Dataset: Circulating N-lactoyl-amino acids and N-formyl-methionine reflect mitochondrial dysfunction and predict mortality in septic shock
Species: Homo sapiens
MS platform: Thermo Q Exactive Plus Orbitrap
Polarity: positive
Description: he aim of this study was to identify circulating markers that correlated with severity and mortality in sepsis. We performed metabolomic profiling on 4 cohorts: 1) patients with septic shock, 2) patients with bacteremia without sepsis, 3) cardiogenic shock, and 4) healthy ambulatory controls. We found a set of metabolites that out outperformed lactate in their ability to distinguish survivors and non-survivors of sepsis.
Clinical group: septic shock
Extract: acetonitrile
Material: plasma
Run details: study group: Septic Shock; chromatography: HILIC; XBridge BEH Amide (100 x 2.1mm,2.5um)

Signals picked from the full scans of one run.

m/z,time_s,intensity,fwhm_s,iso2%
286.159,318,9.1e5,5,-
212.999,318,5.9e5,5,-
156.077,318,4.5e5,19,-
221.113,318,3.4e5,4,-
245.161,318,3.1e5,6,-
265.105,318,2.9e5,5,-
334.139,318,2.6e5,5,-
249.085,318,2.2e5,5,-
396.039,318,2.0e5,5,-
110.071,318,1.6e5,15,-
403.010,318,1.5e5,5,-
194.102,318,1.3e5,15,-
213.123,318,8.9e4,7,-
252.143,318,6.8e4,5,-
306.030,318,6.7e4,6,-
227.139,318,6.5e4,6,-
87.046,318,6.2e4,9,-
295.129,319,9.5e5,5,-
417.198,319,8.0e5,5,-
283.094,319,6.7e5,5,-
230.186,319,5.1e5,11,-
227.128,319,4.7e5,5,-
245.138,319,3.5e5,5,-
170.092,319,3.3e5,21,-
346.222,319,2.6e5,5,-
75.055,319,2.4e5,12,-
85.040,319,2.0e5,25,-
215.139,319,2.0e5,20,-
125.071,319,1.8e5,19,-
449.159,319,1.5e5,5,-
101.071,319,9.0e4,11,-
117.102,319,7.3e4,6,-
144.085,319,7.1e4,19,-
209.117,319,6.7e4,11,-
684.181,319,6.5e4,6,-
176.128,319,5.5e4,4,-
332.102,319,5.1e4,6,-
72.044,319,4.9e4,12,-
132.115,319,4.7e4,5,-
160.108,320,7.9e5,7,-
194.118,320,5.1e5,42,-
161.092,320,4.0e5,6,-
160.097,320,3.4e5,5,-
93.065,320,2.9e5,5,-
279.048,320,2.7e5,4,-
375.098,320,2.5e5,7,-
224.043,320,1.9e5,8,-
344.207,320,1.6e5,4,-
117.066,320,1.4e5,5,-
446.135,320,1.3e5,5,-
104.992,320,1.2e5,8,-
245.107,321,4.0e5,4,-
282.903,321,1.8e5,6,-
153.006,322,7.1e5,5,-
283.062,322,6.2e5,5,-
376.788,322,4.9e5,5,-
192.994,322,3.4e5,5,-
162.899,322,2.8e5,6,-
476.744,322,2.5e5,4,-
78.956,322,2.1e5,5,-
370.754,322,1.7e5,4,-
256.982,324,6.1e5,7,-
263.002,324,4.8e5,8,-
176.866,324,4.5e5,13,-
200.068,324,3.8e5,6,-
198.053,324,3.2e5,5,-
412.764,324,3.0e5,9,-
169.961,324,2.7e5,9,-
179.982,324,2.1e5,5,-
138.947,324,1.9e5,12,-
232.074,324,1.8e5,14,-
94.928,324,1.7e5,6,-
314.845,324,1.4e5,5,-
191.982,324,1.2e5,5,-
338.832,324,1.1e5,5,-
281.090,324,9.4e4,6,-
166.951,325,5.4e5,14,-
668.736,325,4.1e5,9,-
218.993,325,4.1e5,9,-
428.795,325,3.4e5,9,-
356.855,325,2.8e5,9,-
632.759,325,2.6e5,16,-
510.741,325,1.9e5,15,-
572.741,325,1.6e5,7,-
670.716,325,1.5e5,7,-
634.761,325,1.1e5,6,-
552.809,325,1.0e5,6,-
168.949,325,9.2e4,7,-
178.880,326,4.8e5,16,-
136.886,326,4.2e5,6,-
376.806,326,3.2e5,16,-
632.782,326,3.0e5,9,-
902.649,326,2.7e5,7,104
855.654,326,2.4e5,5,-
454.832,326,1.9e5,14,-
123.920,326,1.4e5,13,-
658.703,326,1.1e5,6,-
472.785,327,8.9e5,10,-
414.897,327,8.6e5,9,-
112.896,327,7.1e5,15,-
512.874,327,7.0e5,8,-
388.860,327,6.6e5,10,-
488.835,327,6.5e5,9,-
728.801,327,5.8e5,7,-
630.782,327,5.6e5,9,-
920.756,327,5.4e5,6,92
617.771,327,5.0e5,6,-
785.704,327,4.7e5,6,-
214.084,327,4.6e5,6,-
814.724,327,4.6e5,5,-
736.713,327,4.2e5,6,-
610.851,327,3.9e5,8,-
608.717,327,3.8e5,9,51
474.784,327,3.7e5,9,-
618.770,327,3.6e5,7,-
320.877,327,3.5e5,10,-
687.726,327,3.4e5,7,-
715.749,327,3.3e5,6,-
686.727,327,3.1e5,5,-
474.802,327,3.1e5,8,-
708.694,327,3.0e5,8,-
416.895,327,2.8e5,9,-
138.932,327,2.8e5,9,-
884.678,327,2.7e5,5,-
735.716,327,2.7e5,6,-
688.722,327,2.6e5,7,-
883.680,327,2.5e5,6,-
612.850,327,2.3e5,6,-
589.748,327,2.2e5,7,-
572.760,327,2.1e5,9,-
514.872,327,2.1e5,10,-
612.809,327,2.0e5,7,-
707.693,327,1.9e5,5,-
647.791,327,1.7e5,6,-
722.726,327,1.5e5,6,-
882.682,327,1.5e5,5,-
124.923,327,1.4e5,15,-
490.834,327,1.4e5,6,-
74.083,327,1.3e5,5,-
667.261,327,1.3e5,5,-
614.808,327,1.3e5,6,-
414.762,327,1.2e5,7,-
276.908,327,1.2e5,6,-
905.634,327,1.1e5,6,-
121.916,327,1.1e5,13,-
176.796,327,1.0e5,15,-
84.969,327,1.0e5,5,-
196.961,327,8.0e4,6,-
122.925,328,1.1e6,15,-
374.809,328,9.1e5,16,-
960.691,328,8.9e5,7,108
584.815,328,8.7e5,8,58
220.901,328,7.3e5,13,-
294.880,328,4.9e5,13,-
696.781,328,4.9e5,3,-
804.672,328,4.4e5,7,68
376.825,328,3.9e5,15,-
670.758,328,3.8e5,7,-
912.703,328,3.8e5,3,-
532.806,328,3.8e5,15,-
570.762,328,3.5e5,9,-
220.941,328,3.3e5,15,-
826.777,328,3.1e5,6,-
638.737,328,3.1e5,6,-
109.917,328,2.9e5,15,-
514.833,328,2.9e5,6,-
835.688,328,2.9e5,6,-
588.750,328,2.7e5,6,-
236.903,328,2.4e5,10,-
619.766,328,2.4e5,6,-
834.692,328,2.3e5,6,-
526.772,328,2.3e5,15,-
706.694,328,2.2e5,13,-
79.990,328,2.1e5,13,-
572.780,328,2.0e5,9,-
816.719,328,2.0e5,6,-
390.858,328,1.9e5,10,-
83.222,328,1.9e5,10,-
434.849,328,1.9e5,10,-
650.786,328,1.9e5,9,-
534.805,328,1.8e5,15,-
276.868,328,1.7e5,8,-
708.827,328,1.7e5,6,-
933.666,328,1.6e5,6,-
315.879,328,1.6e5,12,-
222.900,328,1.4e5,13,-
588.810,328,9.1e4,6,-
278.848,328,8.1e4,7,-
318.879,329,1.0e6,10,-
194.905,329,7.1e5,14,-
716.747,329,5.9e5,6,-
432.851,329,4.2e5,8,-
670.737,329,3.7e5,8,-
637.739,329,3.3e5,9,-
138.933,329,3.1e5,14,-
768.714,329,3.1e5,9,-
695.782,329,3.1e5,8,-
866.707,329,2.8e5,7,-
416.855,329,2.6e5,9,-
86.909,329,2.3e5,19,-
786.694,329,2.0e5,6,-
632.802,329,1.8e5,8,-
624.749,329,1.6e5,13,-
516.831,329,1.6e5,7,-
534.824,329,1.5e5,12,-
854.657,329,1.5e5,7,-
982.654,329,1.5e5,5,-
308.849,329,1.5e5,13,-
332.692,329,1.3e5,7,-
182.888,329,1.3e5,14,-
351.099,329,1.1e5,16,-
310.847,329,9.5e4,8,-
338.850,329,9.3e4,15,-
132.066,331,9.5e5,7,-
77.927,331,6.3e5,13,-
756.838,331,5.8e5,5,-
207.978,331,5.6e5,6,-
121.923,331,4.8e5,15,-
84.911,331,4.5e5,17,-
265.035,331,3.4e5,5,-
753.828,331,2.6e5,5,-
597.806,331,1.4e5,8,-
589.911,332,9.9e5,3,-
319.910,332,9.6e5,6,-
136.933,332,8.4e5,12,-
398.965,332,7.5e5,5,-
491.934,332,7.4e5,5,-
292.970,332,6.6e5,3,-
366.911,332,6.4e5,6,-
559.873,332,6.3e5,6,-
401.856,332,6.3e5,6,-
657.853,332,6.1e5,5,-
689.889,332,6.1e5,3,-
692.898,332,5.9e5,5,-
324.918,332,5.8e5,5,-
502.843,332,5.8e5,6,-
221.933,332,4.9e5,6,-
796.773,332,4.8e5,5,-
698.796,332,4.7e5,6,-
461.896,332,4.7e5,6,-
136.949,332,4.6e5,13,-
406.864,332,4.5e5,5,-
390.947,332,4.3e5,5,-
464.887,332,4.2e5,6,-
518.874,332,3.8e5,5,-
368.926,332,3.7e5,6,-
758.839,332,3.7e5,5,-
354.957,332,3.6e5,3,-
621.948,332,3.5e5,5,-
562.863,332,3.4e5,6,-
420.896,332,3.3e5,3,-
172.973,332,3.2e5,5,-
136.930,332,3.2e5,13,-
493.932,332,3.0e5,5,-
303.879,332,3.0e5,5,-
226.941,332,2.7e5,5,-
564.880,332,2.6e5,5,-
854.815,332,2.6e5,5,-
363.901,332,2.6e5,6,-
504.840,332,2.6e5,6,-
894.750,332,2.5e5,5,-
657.829,332,2.3e5,5,-
499.832,332,2.1e5,5,-
793.760,332,1.9e5,8,-
403.853,332,1.9e5,6,-
633.788,332,1.8e5,5,-
700.795,332,1.8e5,5,-
270.950,332,1.8e5,5,-
308.887,332,1.6e5,5,-
559.853,332,1.6e5,5,-
896.746,332,1.5e5,5,-
114.893,332,1.4e5,16,-
365.916,332,1.3e5,5,-
79.925,332,1.2e5,10,-
504.822,332,1.2e5,6,-
300.988,333,6.5e5,5,-
395.955,333,6.1e5,5,-
306.889,333,5.5e5,7,-
297.978,333,4.6e5,5,-
600.819,333,2.9e5,6,-
136.886,333,2.8e5,7,-
321.908,333,2.3e5,5,-
406.845,333,1.9e5,7,-
362.855,333,1.8e5,7,-
153.003,333,1.6e5,5,-
140.918,333,1.4e5,17,-
86.060,333,1.4e5,8,-
564.843,333,9.7e4,5,-
234.795,333,7.8e4,8,-
246.004,334,7.7e5,6,-
338.002,334,6.5e5,5,-
155.041,334,6.3e5,5,-
403.942,334,5.0e5,5,-
176.884,334,4.5e5,8,-
136.993,334,4.0e5,13,-
245.944,334,3.7e5,3,-
307.964,334,3.5e5,5,-
136.921,334,2.4e5,15,-
98.926,334,1.8e5,19,-
136.071,334,1.3e5,12,-
136.915,334,9.3e4,13,-
176.849,334,8.4e4,13,-
138.919,335,9.1e5,19,-
245.053,335,8.8e5,3,-
343.981,335,4.6e5,3,-
336.852,335,3.0e5,16,-
572.741,335,1.6e5,5,-
534.785,335,1.2e5,17,-
405.078,336,8.0e5,4,-
298.045,336,8.0e5,4,-
170.092,336,5.8e5,8,-
241.095,336,3.5e5,5,-
474.764,336,2.4e5,8,-
414.762,336,1.5e5,5,-
99.055,336,9.2e4,6,-
314.787,338,8.3e5,7,-
276.832,338,7.1e5,8,-
210.122,338,3.5e5,7,-
316.785,338,3.2e5,6,-
234.840,338,2.5e5,7,-
414.743,338,2.5e5,5,-
378.786,338,2.1e5,7,-
338.832,338,1.6e5,6,-
232.842,339,8.7e5,7,-
178.951,339,5.4e5,5,-
476.744,339,3.0e5,5,-
361.173,339,2.7e5,5,-
278.830,339,2.6e5,7,-
370.753,339,2.2e5,6,-
554.191,339,1.6e5,5,-
74.060,340,1.0e6,5,-
163.110,340,8.7e5,4,-
102.091,340,5.0e5,5,-
78.956,340,2.3e5,8,-
118.086,340,1.6e5,8,-
100.112,340,8.5e4,5,-
256.300,340,8.1e4,7,-
274.910,341,7.0e5,3,-
628.958,342,9.5e5,8,-
282.071,342,7.4e5,5,-
464.952,342,7.0e5,5,-
244.960,342,4.1e5,7,-
534.975,343,1.0e6,8,-
546.955,343,1.0e6,10,-
301.035,343,9.7e5,8,-
357.157,343,9.7e5,6,-
636.945,343,9.0e5,8,-
246.033,343,8.5e5,6,-
698.981,343,7.5e5,9,-
104.956,343,7.3e5,9,-
439.160,343,6.7e5,9,-
505.954,343,5.8e5,6,-
298.025,343,5.4e5,9,-
576.477,343,4.5e5,9,-
105.004,343,4.3e5,13,-
430.103,343,4.2e5,9,-
348.100,343,4.2e5,6,-
599.938,343,3.8e5,8,-
186.909,343,3.7e5,26,-
804.944,343,3.3e5,9,-
219.032,343,3.2e5,5,-
383.038,343,2.8e5,7,-
176.041,343,2.8e5,7,-
657.979,344,1.1e6,7,-
776.990,344,9.8e5,7,-
193.112,344,7.9e5,5,-
739.983,344,6.7e5,6,-
858.992,344,5.4e5,7,-
751.963,344,5.1e5,6,-
268.851,344,5.0e5,13,-
78.106,344,3.9e5,7,-
93.666,344,3.4e5,7,-
574.044,344,3.2e5,6,-
940.996,344,3.2e5,9,-
558.936,344,3.0e5,10,-
584.983,344,2.7e5,8,-
455.134,344,2.6e5,8,-
535.497,346,9.7e5,6,-
612.021,346,9.1e5,6,-
576.498,346,9.0e5,6,-
307.971,346,8.9e5,6,-
637.988,346,8.2e5,5,-
473.983,346,7.7e5,6,-
78.046,346,7.7e5,6,-
778.033,346,7.6e5,6,-
860.036,346,7.4e5,6,-
241.998,346,7.2e5,7,-
301.990,346,7.1e5,5,-
616.977,346,7.0e5,9,-
694.025,346,6.7e5,6,-
617.500,346,6.5e5,6,-
547.477,346,6.3e5,6,-
650.995,346,6.2e5,14,-
104.980,346,5.9e5,31,-
104.999,346,5.7e5,37,-
534.493,346,5.5e5,6,-
389.973,346,5.5e5,5,-
575.495,346,5.4e5,7,-
506.476,346,5.2e5,7,-
776.027,346,5.0e5,6,-
